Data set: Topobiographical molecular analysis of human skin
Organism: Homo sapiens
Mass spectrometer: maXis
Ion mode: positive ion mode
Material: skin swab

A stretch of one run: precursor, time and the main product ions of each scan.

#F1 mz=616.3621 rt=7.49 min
S (> 50 %): [377.1952]
M (15–50 %): [105.0326, 177.0900, 378.1983]
W (≤ 15 %): [106.0355, 111.0439, 123.0422, 129.0563, 137.0359, 155.0469, 159.0763, 178.0936, 183.0994, 201.1103, 247.0716, 251.0450, 255.1619, 257.0694, 265.0822, 275.0805, 295.1964, 337.1432, 379.1993, 405.2372, 406.2441, 457.1791, 459.1748, 477.2944, 479.2748, 500.2384, 599.3320, 600.3351, 601.3336]

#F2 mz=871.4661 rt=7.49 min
S (> 50 %): [481.2683]
M (15–50 %): [341.1115, 482.2715]
W (≤ 15 %): [146.9797, 177.0906, 185.1135, 186.1157, 196.9961, 247.0718, 251.0460, 342.1133, 343.1144, 391.2012, 466.3908, 483.2772, 484.3952, 868.6078]

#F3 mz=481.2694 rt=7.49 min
S (> 50 %): [481.2686]
M (15–50 %): [341.1095]
W (≤ 15 %): [105.0697, 123.0419, 128.0673, 135.1208, 156.1006, 167.1014, 181.0776, 185.1209, 197.2200, 199.1007, 215.0037, 232.9993, 236.1233, 237.1418, 246.9995, 251.0416, 254.2193, 257.1153, 274.0288, 281.1637, 285.2758, 306.9521, 307.9805, 310.3051, 313.2679, 328.3152, 334.2860, 342.1158, 343.0301, 422.9589, 436.3735, 443.3610, 461.3496, 466.3874]

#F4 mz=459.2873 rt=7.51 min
S (> 50 %): [319.1295]
M (15–50 %): [145.1207, 459.2847]
W (≤ 15 %): [89.0582, 124.9947, 146.1234, 149.0247, 167.1066, 170.9735, 171.0723, 175.0141, 179.1086, 201.0297, 202.0403, 202.1561, 205.1237, 220.0737, 228.1571, 238.0336, 251.0421, 263.0675, 279.2270, 318.9326, 319.0407, 320.1326, 321.1346, 326.9981, 371.9102, 375.3358, 401.9605, 403.2185, 415.1865, 416.1920, 457.2495, 457.3067, 457.3617]

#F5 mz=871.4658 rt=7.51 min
S (> 50 %): [481.2685]
M (15–50 %): [341.1119, 482.2720]
W (≤ 15 %): [146.9788, 185.1140, 186.1173, 191.0083, 196.9937, 251.0470, 342.1145, 343.1177, 413.1830, 483.2724]

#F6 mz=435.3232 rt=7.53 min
S (> 50 %): [136.9985, 155.0088, 251.0454, 295.1664]
M (15–50 %): [109.0040, 177.0903, 252.0496, 253.0531, 435.3280]
W (≤ 15 %): [105.0326, 111.0439, 123.0396, 127.1488, 129.0539, 138.0087, 149.0214, 151.0996, 152.0616, 153.0659, 168.0536, 174.0285, 178.0928, 215.0241, 233.0380, 239.1492, 250.9489, 291.1866, 296.1652, 299.2179, 313.2393, 315.2478, 391.2033, 392.1999, 397.2033, 414.3471, 417.3292]

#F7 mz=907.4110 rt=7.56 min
S (> 50 %): [907.4103]
M (15–50 %): [105.0323, 163.0744, 177.0879]
W (≤ 15 %): [111.0426, 112.0455, 147.1159, 170.0959, 178.0914, 201.0242, 251.0424, 252.0474, 253.2818, 341.1103, 363.1670, 377.1967, 378.2020, 391.2072, 417.1809, 473.2440, 481.2737, 545.2312, 546.2414, 565.3173, 585.2628, 609.2844, 715.3223, 731.3080, 764.4139, 765.4014, 785.3627, 785.4254, 787.3760, 903.4551, 904.4679, 905.4812]

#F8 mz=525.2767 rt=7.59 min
S (> 50 %): [385.1174]
M (15–50 %): [107.0478, 135.0792, 145.1212, 291.0767, 386.1197]
W (≤ 15 %): [91.0532, 95.0865, 98.9857, 105.0314, 125.0013, 144.0788, 175.0082, 177.0884, 199.1734, 200.1703, 225.0812, 243.0996, 245.1438, 251.0518, 299.0582, 328.1314, 361.7109, 378.1925, 379.2030, 383.2514, 387.2137, 397.2751, 398.2977, 403.1331, 424.7311, 508.3898, 509.4036, 522.2202, 523.3170, 523.3541]

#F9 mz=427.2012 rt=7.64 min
S (> 50 %): [273.0281, 427.1987]
W (≤ 15 %): [105.0694, 113.0938, 118.0802, 122.0954, 129.0547, 131.0841, 133.0977, 135.0838, 135.1208, 141.0687, 149.0410, 163.0584, 169.1042, 190.1645, 197.1390, 223.1724, 225.1608, 241.1051, 251.0456, 252.0488, 253.0528, 265.2569, 274.0298, 287.2007, 291.0388, 306.1061, 307.2541, 393.3523, 412.3588, 424.3105, 425.1845, 425.2716, 425.3372, 425.3847]

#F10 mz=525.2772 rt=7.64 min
S (> 50 %): [135.0794, 385.1190]
M (15–50 %): [107.0484, 145.1211, 291.0774, 386.1222, 522.2167]
W (≤ 15 %): [95.0492, 105.0676, 108.0516, 115.0366, 116.0539, 136.0819, 146.1267, 151.0751, 177.0889, 207.0587, 211.1333, 215.0434, 225.0753, 243.0973, 251.0444, 292.0801, 372.1992, 383.2550, 387.1250, 387.2127, 388.2119, 403.1277, 439.3228, 447.3467, 485.3495, 491.3717, 522.3861, 523.2193, 523.3571]

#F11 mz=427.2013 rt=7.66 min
S (> 50 %): [273.1139]
M (15–50 %): [274.1147]
W (≤ 15 %): [111.0831, 121.1371, 127.1508, 129.0954, 143.1520, 148.1651, 149.1810, 155.1534, 157.1462, 157.1761, 163.1096, 173.1481, 175.0687, 178.1499, 181.1749, 201.2196, 203.1031, 209.1437, 215.0920, 215.1970, 252.1320, 253.1303, 253.1719, 257.3208, 270.1397, 277.2584, 291.1306, 294.3230, 296.2731, 307.3563, 313.2507, 385.3783, 409.4734, 425.4235]

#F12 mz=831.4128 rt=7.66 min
S (> 50 %): [427.3350]
M (15–50 %): [428.3384]
W (≤ 15 %): [147.0273, 173.2067, 174.2120, 184.1283, 185.1334, 228.2110, 232.2691, 251.1252, 252.1257, 253.1333, 273.1146, 293.1711, 317.2897, 338.0120, 389.3979, 399.3647, 405.3407, 406.3516, 407.3558, 413.3049, 425.4212, 427.4404, 429.3418, 430.4288, 445.3505, 456.3989, 468.3736, 513.3950, 514.3962, 605.6830, 630.9529, 785.6733, 829.2238, 829.8685]

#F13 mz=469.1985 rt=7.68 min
S (> 50 %): [177.2022]
M (15–50 %): [105.0982, 379.3444, 427.4678, 439.4431]
W (≤ 15 %): [112.1165, 123.1202, 133.1467, 141.1059, 183.2188, 185.1225, 201.2386, 239.2093, 252.2107, 257.2294, 258.2349, 259.2474, 275.2511, 276.2674, 311.3113, 319.3288, 327.4001, 329.3349, 341.3419, 343.4090, 361.3211, 377.4329, 381.3492, 385.3525, 397.9779, 428.4785, 449.6682, 450.6702, 457.4671, 466.6627, 466.7023]

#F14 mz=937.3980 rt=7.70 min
S (> 50 %): [105.0994, 135.1669, 177.2012, 361.4478, 378.4265, 395.3874, 536.6973, 577.6639]
M (15–50 %): [130.1394, 141.1815, 212.1107, 274.3436, 290.2337, 377.4360, 449.5038, 457.4870, 473.5733, 492.5823, 533.5859, 533.6985, 538.7305, 574.6734, 682.7589, 760.7311, 777.9025, 795.7811]

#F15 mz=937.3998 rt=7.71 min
S (> 50 %): [135.1647, 177.2015, 255.3199, 339.3416, 398.4158, 441.5035, 513.5600]
M (15–50 %): [105.0993, 109.0941, 163.1598, 178.2196, 205.1651, 251.1960, 273.2020, 283.3400, 343.3614, 347.4011, 363.4055, 383.7650, 397.4102, 401.4815, 413.4156, 469.6565, 470.0013, 514.5703, 516.6526, 523.7442, 529.6704, 535.6977, 567.6159, 577.6518, 606.6389, 673.8094, 689.7982, 745.9175, 933.1685]

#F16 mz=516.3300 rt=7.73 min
S (> 50 %): [177.1451]
W (≤ 15 %): [105.0648, 111.1126, 121.1042, 124.1212, 155.1508, 175.0715, 175.1673, 177.0794, 188.1595, 202.1886, 208.2075, 214.1949, 223.2550, 232.1983, 239.1287, 243.1986, 251.7448, 265.2442, 266.2227, 276.2432, 276.7491, 324.3082, 342.3804, 375.3557, 377.3119, 378.3192, 384.3503, 395.3488, 481.5063, 505.0340, 505.5401, 507.5136, 508.0063, 513.3978, 514.3998]

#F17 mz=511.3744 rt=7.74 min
S (> 50 %): [248.2047, 266.2221, 322.3009]
M (15–50 %): [105.0645, 133.1277, 177.1455, 202.1854, 221.2090, 267.2263, 323.3037, 378.3781]
W (≤ 15 %): [105.1016, 147.1621, 157.1496, 175.1654, 177.1660, 184.1676, 199.1886, 203.1710, 220.2043, 249.2121, 250.2083, 265.2466, 265.7498, 268.2284, 274.2704, 304.2884, 324.3096, 363.9012, 384.3516, 392.8673, 393.3672, 434.4587, 495.5107, 496.5349, 505.0321]

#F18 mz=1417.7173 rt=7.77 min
S (> 50 %): [1417.7153]
W (≤ 15 %): [105.0319, 111.0424, 129.0555, 177.0906, 183.1015, 201.1116, 202.1150, 255.1567, 273.1697, 377.1950, 378.1982, 383.2043, 401.2155, 402.2177, 473.2739, 601.3182, 602.3232, 641.3063, 695.3599, 841.4067, 999.4854, 1041.5239, 1412.7551, 1413.7589, 1414.7592, 1415.7627]

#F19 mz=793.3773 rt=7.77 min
S (> 50 %): [793.3741]
M (15–50 %): [177.0881]
W (≤ 15 %): [105.0303, 111.0427, 129.0533, 179.1053, 223.1279, 317.2675, 341.2648, 379.2011, 401.2472, 415.2278, 417.1786, 429.2494, 455.2262, 458.1764, 465.3708, 485.2519, 510.3048, 523.2758, 555.3809, 587.8539, 599.3143, 629.3565, 669.3402, 670.3395, 671.3428, 720.8561, 723.4224, 724.4346, 755.5436, 756.4926, 773.5107, 790.4183, 790.5254, 791.5242]

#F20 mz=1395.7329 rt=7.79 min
S (> 50 %): [177.0897, 201.1115, 273.1667, 401.2156]
M (15–50 %): [105.0328, 183.0997, 255.1581, 377.1956, 378.1969, 402.2173, 577.2955, 801.4238, 977.5144, 1378.7230, 1395.7266]
W (≤ 15 %): [106.0338, 111.0425, 123.0418, 129.0535, 202.1132, 311.1482, 455.2615, 473.2698, 512.2493, 578.3036, 583.3088, 601.3231, 603.3186, 673.3758, 674.3884, 777.4037, 795.4152, 873.5037, 995.5179, 1002.5427, 1201.6138]

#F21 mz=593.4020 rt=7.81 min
S (> 50 %): [593.4012]
M (15–50 %): [105.0334, 261.1051, 411.3633]
W (≤ 15 %): [97.0644, 108.0867, 145.0948, 159.1189, 161.1320, 167.1116, 177.0881, 177.1275, 178.0882, 183.1138, 192.0829, 213.0665, 235.1741, 246.7182, 262.1124, 273.1727, 278.1680, 310.3049, 323.2303, 334.1441, 377.3257, 385.1866, 412.3624, 437.3531, 465.2849, 466.2847, 494.4216, 535.4225, 557.4081, 575.3946, 591.3437, 591.4134]

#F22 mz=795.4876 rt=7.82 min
S (> 50 %): [795.4860]
W (≤ 15 %): [101.0574, 111.0444, 129.0533, 171.1164, 177.0912, 215.1285, 341.2643, 377.1905, 383.1654, 395.2542, 415.2308, 437.2121, 441.2117, 455.2242, 469.2339, 495.2901, 509.3053, 510.3055, 523.2868, 563.3505, 577.2997, 577.3613, 630.3542, 669.3444, 670.3493, 702.4488, 709.4081, 723.4352, 774.5079, 775.5099, 776.4995, 791.5331, 792.5356, 793.4637, 793.5386]

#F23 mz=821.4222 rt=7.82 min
S (> 50 %): [821.4193]
M (15–50 %): [599.2809, 617.2916]
W (≤ 15 %): [105.0326, 111.0438, 123.0423, 177.0907, 178.0952, 183.0987, 201.1100, 273.1699, 305.0709, 345.1279, 359.1187, 377.1351, 377.1929, 378.1997, 399.1729, 417.1908, 418.1913, 423.1972, 477.2455, 495.2520, 527.2187, 528.2278, 545.2369, 559.2302, 577.2949, 578.3013, 579.3022, 600.2814, 601.2900, 618.2955, 681.2620, 682.2606, 800.4464]

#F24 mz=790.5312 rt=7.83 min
S (> 50 %): [111.0432, 790.5318]
M (15–50 %): [101.0580, 129.0522, 201.1103, 215.1261, 287.1867, 341.2669, 415.2313, 629.3528, 701.4485, 755.4866, 773.5026, 774.5031, 788.6116]
W (≤ 15 %): [179.1075, 216.1272, 237.1122, 255.1918, 342.2704, 345.2631, 416.2385, 429.2458, 430.2541, 437.2047, 455.2156, 501.3028, 509.3122, 523.2836, 543.3876, 555.3853, 573.3971, 630.3610, 669.3439, 702.4542, 772.5754]

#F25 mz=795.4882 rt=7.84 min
S (> 50 %): [795.4858]
M (15–50 %): [793.5613]
W (≤ 15 %): [101.0597, 105.0329, 111.0426, 123.0435, 177.0904, 201.1113, 323.1766, 341.2672, 342.2664, 377.1922, 405.2395, 415.2281, 437.2045, 451.3026, 455.2243, 456.2235, 465.1888, 469.2390, 495.2873, 509.3000, 523.2851, 524.2945, 544.2856, 563.3532, 577.3026, 578.3041, 669.3434, 670.3472, 709.4133, 756.4869, 775.5102, 791.5356, 792.5342, 793.4716]

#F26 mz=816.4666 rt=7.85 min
S (> 50 %): [577.2992]
M (15–50 %): [105.0323, 111.0430, 177.0898, 201.1107, 377.1942, 578.3025, 617.2919, 799.4388, 800.4375]
W (≤ 15 %): [123.0443, 129.0535, 137.0363, 155.0457, 178.0926, 183.1014, 255.1557, 265.0815, 273.1659, 337.1407, 378.1962, 399.1735, 401.2173, 405.2415, 465.1911, 471.2728, 477.2444, 477.2986, 579.3038, 580.3033, 599.2795, 605.3416, 606.3496, 659.2862, 801.4455, 816.4629]

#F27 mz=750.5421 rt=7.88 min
S (> 50 %): [750.5402]
M (15–50 %): [385.2332]
W (≤ 15 %): [133.0832, 139.0710, 179.1191, 183.0815, 201.1086, 223.1367, 232.1775, 237.0253, 249.1600, 251.0486, 287.1154, 311.2652, 323.1266, 327.1021, 337.0949, 365.1334, 366.1483, 386.2390, 387.2387, 393.3216, 412.2412, 421.3655, 439.3469, 461.1812, 469.0879, 492.2533, 619.4452, 729.5562, 730.5647, 745.8960, 746.4282, 746.5888, 747.5932, 748.5977]

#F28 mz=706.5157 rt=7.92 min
S (> 50 %): [706.5142]
M (15–50 %): [365.1352, 366.1357]
W (≤ 15 %): [105.0324, 115.0708, 177.0924, 180.1478, 209.0461, 215.1465, 221.1466, 240.1670, 259.2023, 292.1875, 338.1685, 349.2697, 350.2804, 353.3057, 364.1691, 364.1956, 367.2817, 368.2893, 377.1960, 378.1934, 413.2835, 427.2260, 459.2750, 477.3399, 483.2962, 497.3881, 635.5212, 661.1247, 671.4128, 689.4506, 690.4115, 702.5503, 703.5557]

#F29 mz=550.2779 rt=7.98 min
S (> 50 %): [177.0902]
M (15–50 %): [105.0321, 178.0930, 201.1097, 377.1933]
W (≤ 15 %): [111.0421, 123.0413, 125.1347, 128.0786, 129.0542, 130.0549, 133.0864, 165.0874, 183.1111, 202.1171, 222.1370, 228.1393, 255.1570, 273.1651, 308.1570, 313.3107, 327.2046, 328.1566, 328.1883, 328.6869, 357.3319, 378.2002, 383.2040, 401.2143, 402.2204, 428.2285, 428.7361, 473.2693, 474.2543, 475.2788, 529.2640]

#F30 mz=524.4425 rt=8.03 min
S (> 50 %): [507.4242, 508.4286]
M (15–50 %): [133.0850, 283.1740, 313.3143, 521.2059, 522.2180]
W (≤ 15 %): [105.0309, 117.0885, 143.1091, 179.1191, 181.0266, 184.2103, 194.9787, 195.1175, 195.1397, 221.1335, 225.2442, 229.1790, 243.2082, 253.1524, 265.1726, 266.1609, 275.1850, 314.3102, 323.1766, 329.2234, 419.3763, 441.3076, 443.3069, 470.3115, 483.3284, 509.4217, 521.3198, 521.4196, 522.4507]
